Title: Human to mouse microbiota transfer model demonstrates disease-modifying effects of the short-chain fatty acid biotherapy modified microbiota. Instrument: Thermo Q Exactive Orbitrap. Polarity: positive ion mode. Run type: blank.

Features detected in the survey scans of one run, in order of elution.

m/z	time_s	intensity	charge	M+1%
163.133	681	1.2e5	-	-
453.410	681	1.2e5	-	-
130.134	681	1.0e5	-	-
843.303	681	9.8e4	-	-
179.107	681	9.6e4	-	-
186.913	681	8.9e4	-	-
187.145	682	1.2e5	-	-
304.249	682	1.1e5	-	-
185.202	682	9.9e4	-	-
212.018	682	9.3e4	-	-
158.068	683	2.6e5	-	-
527.882	683	1.3e5	-	-
425.861	683	1.2e5	-	-
192.148	683	1.1e5	-	-
245.150	683	1.1e5	-	-
128.970	684	1.7e5	-	-
340.329	684	1.6e5	-	-
213.931	684	9.2e4	-	-
675.340	685	1.3e5	-	-
359.888	685	1.0e5	-	-
102.034	685	9.6e4	-	-
147.960	686	1.6e5	-	-
266.124	686	1.3e5	-	-
238.145	686	1.0e5	-	-
135.044	686	8.7e4	-	-
193.135	686	8.5e4	-	-
319.896	687	2.6e5	-	-
107.967	687	2.3e5	-	-
253.924	687	2.3e5	-	-
188.104	687	2.0e5	-	-
234.185	687	1.6e5	-	-
379.238	687	1.3e5	-	-
277.732	687	1.2e5	-	-
636.792	687	1.1e5	-	-
261.122	687	1.1e5	-	-
115.087	687	8.9e4	-	-
215.176	687	8.4e4	-	-
213.124	688	2.0e5	-	-
359.161	688	1.6e5	-	-
801.811	688	1.1e5	-	-
182.103	688	1.0e5	-	-
990.758	688	9.8e4	-	-
150.027	688	9.4e4	-	-
198.124	688	9.4e4	-	-
187.108	688	8.8e4	-	-
178.108	688	8.7e4	-	-
142.123	688	8.4e4	-	-
245.187	689	3.1e5	-	-
633.847	689	1.7e5	-	-
717.828	689	1.6e5	-	-
456.353	689	1.4e5	-	-
549.865	689	1.3e5	-	-
256.166	689	1.0e5	-	-
782.774	689	9.7e4	-	-
413.861	689	9.4e4	-	-
131.163	689	8.5e4	-	-
193.096	689	8.2e4	-	-
212.079	690	3.6e5	-	-
140.107	690	1.0e5	-	-
381.898	690	1.4e5	-	-
132.076	690	1.2e5	-	-
464.336	690	1.2e5	-	-
231.135	691	1.2e5	-	-
125.108	691	1.1e5	-	-
194.132	691	1.1e5	-	-
511.292	691	1.0e5	-	-
212.112	692	3.5e5	-	-
253.155	692	9.7e4	-	-
348.773	692	9.7e4	-	-
257.101	692	8.7e4	-	-
212.068	693	2.4e5	-	-
156.088	693	1.9e5	-	-
348.257	693	1.3e5	-	-
128.941	693	1.3e5	-	-
338.140	693	1.2e5	-	-
183.066	693	1.2e5	-	-
180.045	693	1.2e5	-	-
210.088	693	1.1e5	-	-
313.176	693	1.0e5	-	-
238.144	693	9.2e4	-	-
157.098	693	8.2e4	-	-
199.102	694	4.0e5	-	-
212.062	694	3.0e5	-	-
113.071	694	1.0e5	-	-
499.329	694	9.9e4	-	-
431.182	695	1.7e5	-	-
148.040	695	1.3e5	-	-
270.132	695	1.3e5	-	-
199.110	695	1.0e5	-	-
302.085	696	1.9e5	-	-
307.213	696	1.5e5	-	-
368.056	696	1.3e5	-	-
127.068	696	1.2e5	-	-
125.071	696	1.1e5	-	-
163.133	696	1.1e5	-	-
759.321	696	1.1e5	-	-
184.145	696	9.5e4	-	-
90.055	696	8.7e4	-	-
125.038	697	1.4e5	-	-
140.093	697	1.4e5	-	-
114.066	697	1.0e5	-	-
210.112	697	1.0e5	-	-
106.086	697	9.9e4	-	-
224.092	697	9.7e4	-	-
127.089	698	2.3e5	-	-
216.122	698	2.2e5	-	-
161.097	698	2.2e5	-	-
705.840	698	2.0e5	-	-
196.133	698	1.6e5	-	-
811.804	698	1.6e5	-	-
126.082	698	1.1e5	-	-
158.118	698	8.8e4	-	-
133.072	699	2.8e5	-	-
155.112	699	2.3e5	-	-
343.307	699	2.2e5	-	-
413.861	699	1.4e5	-	-
256.084	699	1.2e5	-	-
186.913	699	1.2e5	-	-
142.050	699	1.1e5	-	-
440.830	699	1.1e5	-	-
234.931	699	1.1e5	-	-
142.108	699	1.1e5	-	-
895.787	699	1.1e5	-	-
212.057	700	2.4e5	-	-
132.076	700	1.3e5	-	-
357.284	700	1.2e5	-	-
456.352	700	1.2e5	-	-
411.156	700	1.1e5	-	-
235.118	700	1.0e5	-	-
717.833	700	9.7e4	-	-
198.186	700	9.7e4	-	-
142.123	700	8.4e4	-	-
171.120	701	1.6e5	-	-
679.572	701	1.2e5	-	-
182.094	701	1.1e5	-	-
173.081	701	1.1e5	-	-
334.866	701	8.5e4	-	-
215.095	702	2.3e5	-	-
284.166	702	1.2e5	-	-
212.014	702	1.1e5	-	-
780.802	702	1.1e5	-	-
179.107	702	1.0e5	-	-
171.150	702	3.6e5	-	-
128.944	702	3.0e5	-	-
348.774	702	1.6e5	-	-
218.116	702	1.4e5	-	-
148.108	702	1.2e5	-	-
128.992	703	9.5e4	-	-
472.378	703	9.5e4	-	-
198.077	704	9.9e4	-	-
158.097	704	9.7e4	-	-
125.107	704	8.8e4	-	-
92.042	704	8.4e4	-	-
1074.744	705	1.4e5	-	-
453.410	705	1.1e5	-	-
477.332	705	9.3e4	-	-
187.127	705	9.2e4	-	-
340.226	706	2.0e5	-	-
134.118	706	1.7e5	-	-
218.140	706	1.2e5	-	-
320.172	706	8.2e4	-	-
284.222	707	9.5e4	-	-
212.129	708	3.3e5	-	-
643.839	708	1.8e5	-	-
462.351	708	1.7e5	-	-
937.779	708	1.3e5	-	-
120.066	708	1.1e5	-	-
128.944	709	3.4e5	-	-
128.969	709	3.1e5	-	-
340.327	709	1.8e5	-	-
359.183	709	1.3e5	-	-
373.259	709	1.2e5	-	-
174.113	709	1.1e5	-	-
221.118	709	9.0e4	-	-
636.792	710	1.2e5	-	-
498.403	711	1.2e5	-	-
122.548	711	9.0e4	-	-
340.217	712	3.0e5	-	-
1220.724	712	1.5e5	-	-
277.732	712	1.3e5	-	-
119.055	712	1.2e5	-	-
172.170	712	1.2e5	-	-
509.278	712	1.1e5	-	-
354.239	712	1.1e5	-	-
151.097	712	1.1e5	-	-
128.937	713	3.1e5	-	-
1052.760	713	3.0e5	-	-
99.092	713	2.4e5	-	-
256.116	713	2.0e5	-	-
234.931	713	1.2e5	-	-
173.129	713	1.2e5	-	-
452.357	713	1.2e5	-	-
268.117	713	1.2e5	-	-
151.626	713	1.1e5	-	-
183.066	713	1.0e5	-	-
171.102	713	1.0e5	-	-
552.813	714	3.0e5	-	-
145.986	714	2.4e5	-	-
212.068	714	2.2e5	-	-
132.073	714	2.1e5	-	-
